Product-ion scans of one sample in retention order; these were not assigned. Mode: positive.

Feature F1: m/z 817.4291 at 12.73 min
221.0806,14.3
331.1914,53.9
332.1921,11.6
349.2002,42.2
350.2031,9.3
373.2005,20.8
391.2113,100.0
392.2150,21.9
409.2218,95.9
410.2263,23.3

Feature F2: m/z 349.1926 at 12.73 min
189.0541,24.3
201.0522,16.1
203.0697,63.1
207.0667,17.2
221.0793,40.5
229.0871,17.8
313.1788,100.0
314.1839,25.9
331.1915,73.2
332.1892,16.1

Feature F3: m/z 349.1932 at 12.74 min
189.0546,20.6
201.0559,16.1
203.0714,70.4
207.0646,17.2
221.0795,35.0
229.0857,18.7
313.1780,100.0
314.1832,18.0
331.1904,75.2
332.1953,15.9

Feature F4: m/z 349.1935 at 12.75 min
189.0564,21.4
201.0545,17.3
203.0700,73.3
217.0854,16.4
221.0807,43.0
229.0842,18.0
313.1791,100.0
314.1831,16.8
331.1898,85.7
332.1960,17.0

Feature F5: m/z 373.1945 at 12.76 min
189.0557,25.5
203.0698,100.0
205.0853,37.4
221.0830,27.6
229.0885,18.0
231.1396,24.7
243.1334,26.3
257.1188,73.6
313.1805,24.0
331.1835,19.9

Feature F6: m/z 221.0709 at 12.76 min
83.0120,5.4
91.0529,7.7
107.0842,5.6
119.0884,6.6
129.0721,7.4
147.0822,15.7
157.0645,6.9
175.0755,17.6
203.0694,100.0
204.0779,8.6

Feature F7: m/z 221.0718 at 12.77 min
91.0531,6.5
107.0842,7.1
119.0848,6.5
129.0715,9.6
132.0587,5.2
147.0783,13.8
157.0700,4.8
175.0755,30.6
203.0711,100.0
204.0742,12.1

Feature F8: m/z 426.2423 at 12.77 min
203.0721,27.7
207.0660,14.6
221.0817,96.8
222.0850,9.4
313.1790,70.9
314.1848,14.4
331.1894,100.0
332.1935,17.2
349.2017,9.1
373.2004,9.1

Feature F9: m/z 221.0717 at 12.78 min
91.0538,7.8
105.0713,7.8
107.0820,6.7
119.0840,9.1
129.0703,17.2
147.0822,19.0
157.0644,8.2
175.0743,23.7
203.0708,100.0
204.0732,14.7

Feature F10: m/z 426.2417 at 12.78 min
203.0701,27.5
207.0641,15.6
221.0805,100.0
222.0853,11.5
257.1199,9.1
313.1799,75.6
314.1879,15.7
331.1906,99.8
332.1939,20.5
373.2017,14.3

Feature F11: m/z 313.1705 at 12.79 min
105.0673,26.5
189.0914,74.7
201.0900,47.9
203.0642,31.9
215.1023,27.5
228.0745,61.0
229.0867,100.0
230.0830,28.8
243.1034,30.7
285.1806,53.8

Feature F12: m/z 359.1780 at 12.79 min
91.0556,10.1
93.0696,100.0
121.0634,18.8
189.0889,12.9
205.0839,17.0
207.1007,36.6
217.1250,11.8
231.1166,14.3
245.1165,12.3
281.1560,14.0

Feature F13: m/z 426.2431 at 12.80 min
203.0718,23.8
207.0659,17.3
221.0813,80.0
222.0837,12.2
257.1162,9.2
313.1783,72.9
314.1830,13.2
331.1897,100.0
332.1943,17.7
373.1984,11.5

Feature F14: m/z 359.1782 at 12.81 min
93.0699,100.0
95.0501,11.6
121.0660,18.5
187.0735,10.1
205.0876,13.3
207.1023,39.6
217.0852,13.6
231.1035,15.2
245.1149,10.4
271.1325,13.9

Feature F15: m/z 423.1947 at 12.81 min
95.0854,32.4
203.0701,25.0
219.0662,15.7
221.0816,58.6
311.1594,17.0
313.1795,44.0
327.1590,100.0
328.1600,23.4
331.1898,66.5
345.1719,31.6

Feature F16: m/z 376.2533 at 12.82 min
121.0654,3.6
218.1309,3.4
275.1708,2.8
292.1999,5.0
293.1872,12.9
302.1848,20.7
302.2552,3.4
303.1892,7.6
358.2558,3.9
376.2587,100.0

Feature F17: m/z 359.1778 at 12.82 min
93.0698,100.0
94.0731,7.6
121.0642,13.6
159.0807,7.5
189.0899,11.1
205.0875,12.5
207.1017,33.4
217.0869,10.1
231.1010,11.5
245.1169,13.3

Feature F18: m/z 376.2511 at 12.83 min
203.0797,13.3
209.1270,25.2
258.1172,14.1
292.2056,45.9
293.1860,79.9
294.1931,17.3
302.1865,100.0
303.1845,16.3
319.1855,12.9
358.2445,23.2

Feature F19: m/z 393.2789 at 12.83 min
93.0700,11.7
203.0698,4.5
207.1010,13.6
217.0844,4.1
299.1652,7.6
313.1760,4.4
345.1721,4.6
359.1848,11.0
376.2594,100.0
377.2655,21.7

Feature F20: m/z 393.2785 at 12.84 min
93.0693,11.5
207.1016,9.6
221.0785,3.5
271.1352,3.8
299.1637,6.3
327.1601,3.1
359.1871,8.4
376.2585,100.0
377.2613,26.2
378.2622,3.5

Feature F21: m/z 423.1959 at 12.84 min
95.0849,17.6
219.0648,16.2
221.0815,24.1
245.0850,8.1
313.1790,21.9
327.1596,100.0
328.1613,22.3
331.1917,24.6
345.1686,40.3
346.1734,8.7

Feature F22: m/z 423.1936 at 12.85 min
95.0851,17.1
219.0650,7.8
221.0809,17.3
245.0805,7.8
313.1770,12.2
327.1584,100.0
328.1629,22.5
331.1900,17.3
345.1692,33.1
346.1733,6.9

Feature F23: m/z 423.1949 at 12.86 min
95.0860,16.0
219.0622,13.1
221.0780,14.5
231.0656,7.3
313.1802,11.7
327.1591,100.0
328.1618,24.2
331.1913,14.2
345.1687,29.4
346.1722,7.7

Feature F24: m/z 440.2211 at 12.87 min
95.0851,21.2
113.0934,12.0
219.0662,7.3
237.0762,10.2
327.1585,100.0
328.1599,13.5
329.1707,5.1
345.1696,52.8
346.1732,10.4
347.1898,7.6

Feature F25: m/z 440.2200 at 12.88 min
95.0862,15.4
113.0978,9.0
219.0637,6.5
231.0611,4.7
237.0734,9.3
327.1593,100.0
328.1612,20.8
345.1707,44.0
346.1682,11.4
347.1883,3.6

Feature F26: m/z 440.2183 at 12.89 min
95.0857,20.6
113.0952,7.9
219.0674,6.3
237.0751,6.3
245.0796,4.8
327.1582,100.0
328.1653,20.2
345.1708,40.3
346.1709,11.0
347.1817,5.2

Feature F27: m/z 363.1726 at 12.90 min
95.0822,16.4
219.0618,16.6
243.0666,14.3
245.0879,13.1
271.1041,9.8
309.1650,9.8
327.1563,100.0
328.1621,16.3
345.1692,29.4
347.1789,13.4

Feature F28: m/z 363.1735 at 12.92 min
95.0855,20.0
205.0451,10.3
219.0652,30.0
245.0812,15.9
271.1323,12.8
327.1593,100.0
328.1615,14.4
329.1738,10.6
345.1667,15.2
347.1840,18.4

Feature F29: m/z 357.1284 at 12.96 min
93.0701,100.0
95.0508,16.7
121.0686,9.4
189.0901,11.9
205.0871,23.1
207.1034,24.2
229.0495,35.2
231.1016,9.9
245.1163,16.3
299.1678,9.5

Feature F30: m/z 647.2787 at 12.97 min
285.0725,5.7
459.1488,22.7
460.1389,7.2
569.2526,6.0
570.2513,2.7
587.2580,38.8
588.2593,19.8
589.2903,5.2
629.2843,2.5
647.2841,100.0

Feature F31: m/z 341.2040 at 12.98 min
197.0927,8.4
211.1098,11.8
212.1047,9.0
213.1299,11.6
225.1246,15.3
239.1425,68.8
240.1473,10.3
281.1868,100.0
282.1921,21.2
341.2067,7.7

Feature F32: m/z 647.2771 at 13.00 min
285.0807,4.4
303.2085,1.7
459.1455,20.6
460.1445,5.9
569.2511,3.2
570.2529,2.0
587.2607,36.3
588.2688,10.7
589.2563,3.5
647.2850,100.0

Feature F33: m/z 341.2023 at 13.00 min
169.0627,7.6
197.0940,7.1
211.1129,19.8
225.1265,29.8
226.1259,10.4
239.1405,64.4
240.1470,13.0
253.1679,6.8
281.1893,100.0
282.1885,24.2

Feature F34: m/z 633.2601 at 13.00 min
491.1319,29.4
492.1316,14.0
505.1285,6.3
580.6085,7.8
615.2546,7.0
616.2477,5.1
616.4168,6.8
633.2684,100.0

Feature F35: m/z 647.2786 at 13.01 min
285.0820,5.7
459.1442,22.9
460.1451,6.1
531.1877,3.1
569.2433,3.0
587.2587,37.6
588.2622,15.3
589.2717,3.3
629.3017,2.3
647.2854,100.0

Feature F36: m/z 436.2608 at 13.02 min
211.1120,5.5
213.1258,5.3
225.1257,19.6
239.1401,8.4
240.1543,3.3
253.1576,4.5
281.1894,100.0
282.1917,20.8
283.1957,3.3
341.2041,5.7

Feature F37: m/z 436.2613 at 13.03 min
175.1082,4.4
211.1138,5.7
213.1272,4.1
225.1279,12.0
239.1442,7.7
240.1522,3.1
253.1622,5.9
281.1887,100.0
282.1920,22.9
341.2086,3.5

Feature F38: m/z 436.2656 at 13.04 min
175.1121,4.2
211.1126,6.6
213.1300,7.3
225.1252,14.9
239.1414,10.4
240.1488,2.7
253.1600,7.6
281.1893,100.0
282.1921,24.4
341.2107,5.7

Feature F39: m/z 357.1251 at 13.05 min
93.0692,100.0
121.0651,11.1
205.0864,15.9
207.1013,19.5
217.0513,15.9
217.0907,15.6
229.0464,13.6
231.1133,11.3
245.1375,11.0
271.1333,12.0

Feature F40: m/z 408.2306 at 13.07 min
189.0967,12.3
203.0737,34.8
205.0851,11.0
207.0645,17.5
221.0789,100.0
257.1154,18.1
313.1792,68.6
314.1806,13.1
331.1883,82.2
332.1940,26.0

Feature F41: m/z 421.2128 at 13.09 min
95.0859,22.6
113.0959,7.1
219.0649,12.6
245.0809,6.6
271.1008,8.6
309.1442,5.8
327.1600,100.0
328.1618,11.7
345.1696,35.8
346.1703,5.6

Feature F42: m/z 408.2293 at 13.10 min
189.0880,27.9
203.0711,44.9
207.0647,17.2
221.0802,80.1
257.1194,14.7
313.1796,100.0
314.1833,13.2
331.1895,68.0
373.1961,17.6
391.2117,12.8

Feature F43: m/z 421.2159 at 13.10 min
95.0858,23.0
113.0956,5.7
219.0684,9.9
231.0671,8.6
237.0726,6.6
243.0690,7.2
281.1508,4.9
327.1609,100.0
328.1642,10.7
345.1689,34.2

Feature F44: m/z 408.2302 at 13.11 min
189.0895,36.4
203.0713,66.9
207.0736,16.2
221.0787,100.0
257.1122,20.8
257.1870,19.0
313.1777,76.8
314.1792,36.0
331.1933,74.9
332.1956,17.2

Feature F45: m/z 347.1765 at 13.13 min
189.0564,94.5
201.0533,34.3
203.0680,38.7
207.0628,100.0
219.0651,37.7
229.0809,37.9
257.1164,22.9
271.1296,40.1
313.1825,40.6
331.1939,19.4

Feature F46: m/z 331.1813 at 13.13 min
69.0692,41.2
189.0547,100.0
201.0511,36.7
203.0733,42.3
207.0635,77.2
215.0676,38.8
229.0854,62.6
231.1311,31.6
243.0999,28.8
313.1808,60.1

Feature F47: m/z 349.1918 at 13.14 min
189.0544,100.0
190.0577,15.0
201.0537,21.3
203.0685,23.4
207.0669,68.5
219.0695,17.4
229.0888,18.6
231.1016,16.3
313.1787,29.9
331.1902,16.3

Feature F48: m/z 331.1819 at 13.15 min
69.0691,36.6
189.0543,100.0
201.0541,45.5
203.0712,56.3
207.0663,52.3
229.0837,51.9
243.0986,25.0
247.0926,36.6
257.1165,28.5
313.1795,72.8

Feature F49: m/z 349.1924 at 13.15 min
189.0534,91.3
190.0578,15.5
201.0560,16.4
203.0689,19.7
207.0635,100.0
219.0651,24.5
231.1006,16.6
257.1159,16.6
313.1779,33.1
331.1952,15.8

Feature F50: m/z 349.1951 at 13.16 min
69.0687,12.2
189.0547,79.2
201.0530,18.2
203.0714,18.7
207.0657,100.0
208.0676,15.9
219.0643,20.5
221.0824,12.7
229.0851,15.1
313.1766,30.3

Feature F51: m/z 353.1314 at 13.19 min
188.1449,6.0
206.1144,7.0
211.0683,5.4
212.0790,9.3
225.0506,5.9
240.0781,100.0
241.0819,21.7
242.1064,6.5
316.1784,6.4
325.1398,20.6

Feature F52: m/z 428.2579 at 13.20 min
95.0485,57.3
113.0964,33.4
133.0993,27.0
191.1411,59.9
201.1261,100.0
219.1349,54.5
237.1479,34.4
297.1774,76.6
315.1927,55.0
375.2169,42.1

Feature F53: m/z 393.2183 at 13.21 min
95.0463,11.3
119.0854,15.2
191.1472,14.1
201.1254,20.4
219.1358,28.9
233.1537,10.2
297.1673,24.3
376.2562,100.0
377.2552,22.5
377.3057,10.3

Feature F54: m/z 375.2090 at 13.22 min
67.0537,23.1
83.0491,67.8
95.0497,100.0
95.0874,14.9
119.0831,16.5
191.1440,25.7
201.1256,71.8
269.2332,14.2
302.1837,21.7
315.1992,32.5

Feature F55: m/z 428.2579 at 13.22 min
95.0489,98.2
113.0955,83.5
175.1466,53.8
191.1450,82.3
201.1281,100.0
219.1378,87.5
237.1508,32.0
297.1765,97.8
315.1960,50.5
375.2140,60.9

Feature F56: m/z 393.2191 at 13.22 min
95.0503,20.9
133.1010,20.8
175.1523,23.2
191.1408,62.4
201.1249,37.4
219.1372,45.6
255.1633,13.7
297.1714,39.4
376.2590,100.0
377.2651,31.9

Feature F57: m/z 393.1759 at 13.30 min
95.0839,14.7
189.0883,13.4
191.1416,33.6
201.1265,20.6
219.1352,25.4
221.0798,14.6
255.1705,13.6
297.1750,13.7
376.2597,100.0
377.2664,16.0

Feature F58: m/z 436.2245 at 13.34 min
81.0697,65.6
205.0850,65.8
219.1008,100.0
281.1527,83.3
309.1502,51.7
313.1788,49.2
327.1599,55.5
341.1765,35.3
369.1692,57.8
387.1796,63.1

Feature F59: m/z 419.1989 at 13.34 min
81.0702,49.5
95.0864,34.5
205.0859,41.5
219.1001,100.0
281.1524,70.7
299.1641,27.3
309.1430,55.3
327.1591,38.6
345.1671,26.3
369.1698,20.7

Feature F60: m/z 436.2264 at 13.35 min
81.0695,68.7
205.0867,60.4
219.1017,85.0
281.1528,100.0
309.1470,39.5
313.1806,47.8
327.1595,51.6
341.1761,51.3
369.1705,46.2
387.1816,35.6

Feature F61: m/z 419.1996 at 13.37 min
81.0685,58.6
205.0852,54.0
219.1028,97.8
229.0816,28.3
243.1012,22.9
281.1534,100.0
309.1497,46.7
327.1587,42.5
341.1751,22.8
369.1664,29.2

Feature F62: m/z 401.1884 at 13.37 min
81.0693,49.0
187.0799,25.9
219.1020,100.0
225.0878,18.9
229.0833,17.6
281.1519,46.0
282.1491,20.9
309.1544,29.2
327.1576,17.5
369.1662,18.1

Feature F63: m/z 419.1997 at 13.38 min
81.0689,67.1
205.0843,65.3
219.1013,96.4
243.1015,23.5
281.1538,100.0
309.1510,36.8
327.1587,60.1
341.1704,24.1
369.1687,32.4
387.1800,26.6

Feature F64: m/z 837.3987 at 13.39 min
313.1758,14.2
314.1795,7.3
341.1745,6.3
387.1768,39.4
388.1787,6.8
401.1949,69.7
402.1987,20.7
405.1932,24.2
419.2034,100.0
420.2078,23.3

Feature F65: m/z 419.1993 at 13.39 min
81.0695,61.3
205.0858,71.3
219.1020,100.0
281.1526,99.6
309.1505,46.4
327.1588,40.4
341.1726,20.9
345.1674,30.7
369.1693,38.1
387.1807,24.0

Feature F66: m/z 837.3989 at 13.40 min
219.1052,7.7
313.1784,18.5
341.1827,12.8
387.1770,41.8
388.1895,7.6
401.1975,70.4
402.2008,18.7
405.1906,20.1
419.2059,100.0
420.2092,28.3

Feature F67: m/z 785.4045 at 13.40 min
519.2483,6.5
629.3478,5.9
647.3668,10.8
647.4452,6.9
648.3629,6.5
707.3711,32.3
708.3599,12.6
725.3905,100.0
726.3983,42.7
727.3890,8.4

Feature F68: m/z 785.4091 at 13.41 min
629.3884,9.5
647.3564,10.7
647.5101,8.3
665.3458,9.4
707.3743,27.8
708.3804,15.6
725.3843,100.0
725.6008,7.9
726.3911,36.9
727.3874,12.1

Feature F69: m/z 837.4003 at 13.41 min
313.1831,18.4
341.1693,8.4
359.1877,8.3
387.1872,34.7
388.1783,13.5
401.1930,61.1
402.1991,15.4
405.1947,20.2
419.2103,100.0
420.2114,25.2

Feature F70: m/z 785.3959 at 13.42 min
603.3422,10.2
629.3591,8.6
647.3452,14.8
648.3560,12.0
707.3765,40.3
708.3815,36.1
708.4516,13.1
725.3859,100.0
726.3870,42.9
727.3881,24.7

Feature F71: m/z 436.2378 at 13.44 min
81.0693,64.2
205.0849,52.7
219.1014,100.0
281.1536,67.2
309.1483,37.8
313.1791,43.3
327.1597,42.5
341.1751,42.8
369.1707,38.3
387.1770,43.1

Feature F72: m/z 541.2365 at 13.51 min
109.0985,6.6
163.0375,100.0
219.0943,9.4
231.1126,7.4
301.1797,16.0
302.1805,10.4
319.1938,17.8
320.2053,5.9
445.2257,6.8
481.2172,7.3

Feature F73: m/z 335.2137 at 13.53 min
121.0669,7.8
149.0651,7.6
161.0967,43.8
187.0768,23.3
189.0928,10.6
191.0713,14.4
192.0734,9.4
205.0841,100.0
206.0905,10.9
219.1035,13.4

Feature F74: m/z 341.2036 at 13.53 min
183.0813,8.8
197.0938,13.5
211.1120,15.6
213.1248,7.9
225.1257,19.6
239.1425,41.5
240.1494,7.6
253.1550,10.4
281.1909,100.0
282.1930,22.4

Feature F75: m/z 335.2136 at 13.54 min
133.0697,7.0
147.0780,7.0
149.0584,5.7
161.0955,47.9
165.0570,5.9
187.0750,20.6
191.0722,16.7
205.0856,100.0
206.0907,9.5
219.1063,16.1

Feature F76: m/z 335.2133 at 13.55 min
147.0768,6.8
161.0955,57.2
165.0551,6.3
177.0518,7.8
187.0778,16.1
189.0874,6.1
191.0697,20.6
205.0856,100.0
206.0920,10.4
219.0983,9.3

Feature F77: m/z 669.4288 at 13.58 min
191.1133,4.1
205.0866,34.0
206.0986,4.3
219.1022,5.1
317.2121,100.0
317.3159,5.2
318.2119,23.9
335.2185,56.0
336.2299,10.3
337.2164,6.0

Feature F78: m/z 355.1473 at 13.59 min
83.0129,38.3
213.0564,34.9
215.0686,67.0
228.0729,31.5
241.0846,49.4
267.1020,86.7
277.1200,57.6
295.1292,100.0
296.1372,45.8
323.1299,33.0

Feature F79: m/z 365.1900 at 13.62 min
147.0771,5.6
219.0654,29.2
220.0603,8.8
237.0656,9.0
250.0762,5.1
327.1463,7.0
329.1878,15.0
347.1858,100.0
348.1886,15.7
348.2529,11.1

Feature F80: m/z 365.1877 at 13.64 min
121.0625,9.4
203.1195,5.2
217.0432,6.4
219.0640,38.9
237.0769,11.4
327.1547,4.7
329.1763,12.1
330.1709,10.3
347.1838,100.0
348.1916,20.2

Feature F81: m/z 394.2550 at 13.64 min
173.1057,16.3
189.0905,26.6
211.1520,12.5
213.1216,16.1
281.1890,38.5
299.1907,17.2
341.2115,24.9
359.2156,19.7
376.2609,100.0
377.2641,21.8

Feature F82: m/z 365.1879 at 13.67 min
219.0634,30.6
220.0701,7.2
221.0795,5.2
237.0757,7.7
327.1916,3.3
329.1759,22.3
330.1777,3.9
347.1845,100.0
348.1908,16.5
349.1781,4.5

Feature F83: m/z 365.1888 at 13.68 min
219.0653,34.8
220.0704,6.9
221.0785,5.3
237.0750,7.1
329.1743,22.7
330.1798,4.8
347.1863,100.0
347.2994,3.5
348.1880,26.2
349.1921,4.9

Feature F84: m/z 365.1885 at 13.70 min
219.0642,39.4
220.0671,5.7
221.0823,3.1
237.0776,7.3
327.1572,3.3
328.1610,2.3
329.1736,22.4
330.1735,5.4
347.1847,100.0
348.1869,22.1

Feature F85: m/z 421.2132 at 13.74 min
95.0841,17.4
113.0913,13.6
205.0807,12.4
219.1014,41.5
245.0875,10.5
283.1679,17.4
311.1600,17.2
327.1579,100.0
329.2005,10.6
345.1703,26.8

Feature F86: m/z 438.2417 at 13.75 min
205.0854,27.5
219.1006,93.9
283.1667,65.3
311.1660,97.2
315.1970,50.0
327.1587,81.1
329.1767,48.0
343.1917,100.0
345.1689,39.6
361.1985,85.2

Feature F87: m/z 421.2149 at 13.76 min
95.0864,21.0
219.1000,33.1
227.1047,18.4
245.1105,20.2
283.1729,33.1
311.1648,21.3
327.1615,100.0
329.1708,13.3
343.1861,23.6
345.1729,30.4

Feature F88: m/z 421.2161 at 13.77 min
95.0851,41.8
219.1027,79.2
245.1175,24.0
283.1693,37.7
311.1605,56.5
327.1589,100.0
328.1659,19.5
329.1725,22.0
343.1845,34.7
345.1746,31.6

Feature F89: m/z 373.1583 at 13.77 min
69.0354,7.2
95.0485,3.7
233.0825,4.9
245.0793,100.0
246.0863,23.5
257.1130,3.9
259.0945,7.7
299.1254,3.9
313.1387,15.1
323.1317,5.7

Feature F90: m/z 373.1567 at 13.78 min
81.0665,3.3
205.0876,5.1
217.0843,2.7
231.0997,2.8
245.0802,100.0
246.0867,12.1
247.0945,4.0
259.0958,5.1
313.1444,11.6
314.1401,6.0

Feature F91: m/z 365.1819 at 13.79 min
219.0656,30.3
220.0696,5.1
221.0799,4.1
237.0770,5.3
327.1565,2.5
329.1757,17.2
330.1800,5.1
347.1850,100.0
348.1868,18.1
349.2007,2.5

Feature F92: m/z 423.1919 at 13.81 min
95.0850,21.0
219.0657,11.6
231.0637,11.0
237.0778,16.4
245.0783,9.3
327.1573,100.0
328.1572,16.7
329.1719,16.5
345.1650,27.8
347.1876,23.2

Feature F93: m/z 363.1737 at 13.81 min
121.0607,2.5
161.0920,2.6
175.1120,2.5
219.0641,27.0
231.0647,3.0
237.0742,6.2
327.1631,5.0
329.1729,14.4
347.1857,100.0
348.1916,8.8

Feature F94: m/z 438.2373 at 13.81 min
205.0820,29.3
219.1021,53.2
283.1694,40.7
311.1628,70.8
327.1604,100.0
328.1668,21.3
329.1751,33.7
343.1935,62.9
345.1679,46.1
361.2000,35.6

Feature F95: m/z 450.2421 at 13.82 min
95.0853,100.0
205.0856,58.4
215.0656,23.3
231.1013,17.0
239.1118,14.1
257.1152,74.2
295.1707,27.0
299.1284,56.7
300.1328,18.7
313.1784,19.4

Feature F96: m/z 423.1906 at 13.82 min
95.0856,13.7
219.0637,20.3
237.0743,12.4
311.1613,8.7
327.1588,100.0
328.1629,18.6
329.1727,15.4
345.1709,27.6
346.1743,8.4
347.1842,25.3

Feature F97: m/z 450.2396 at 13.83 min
95.0867,90.1
205.0867,75.9
215.0725,20.9
231.1020,30.6
239.1040,22.0
257.1173,100.0
258.1196,17.7
295.1680,21.2
299.1250,59.9
355.1861,21.3

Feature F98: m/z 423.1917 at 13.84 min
95.0849,15.5
219.0608,25.1
237.0673,11.8
309.1477,10.4
327.1565,100.0
327.2379,11.8
328.1613,27.3
329.1706,15.7
345.1713,31.1
347.1876,24.2

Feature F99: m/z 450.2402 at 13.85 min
95.0856,100.0
205.0861,79.8
215.0701,34.7
231.1016,20.5
239.1056,22.2
257.1154,91.3
258.1199,19.8
295.1716,22.5
299.1277,54.0
313.1832,14.6

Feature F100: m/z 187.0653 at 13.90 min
103.0567,6.9
115.0545,22.4
127.0503,7.8
128.0612,100.0
129.0621,5.9
141.0771,6.5
142.0745,5.5
143.0854,22.9
155.0630,8.7
169.0666,4.5

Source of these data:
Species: Eremophila scaberula
Mass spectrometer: micrOTOF-Q II
Preparation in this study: Leaf material extracted (weight normalised), 50% acetonitrile extract, LC-MS/MS on micrOTOF-Q II, used for feature-based molecular networking.
Material: leaf extract
Phylogenetic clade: h14
Setting: southwestern temperate
Dataset: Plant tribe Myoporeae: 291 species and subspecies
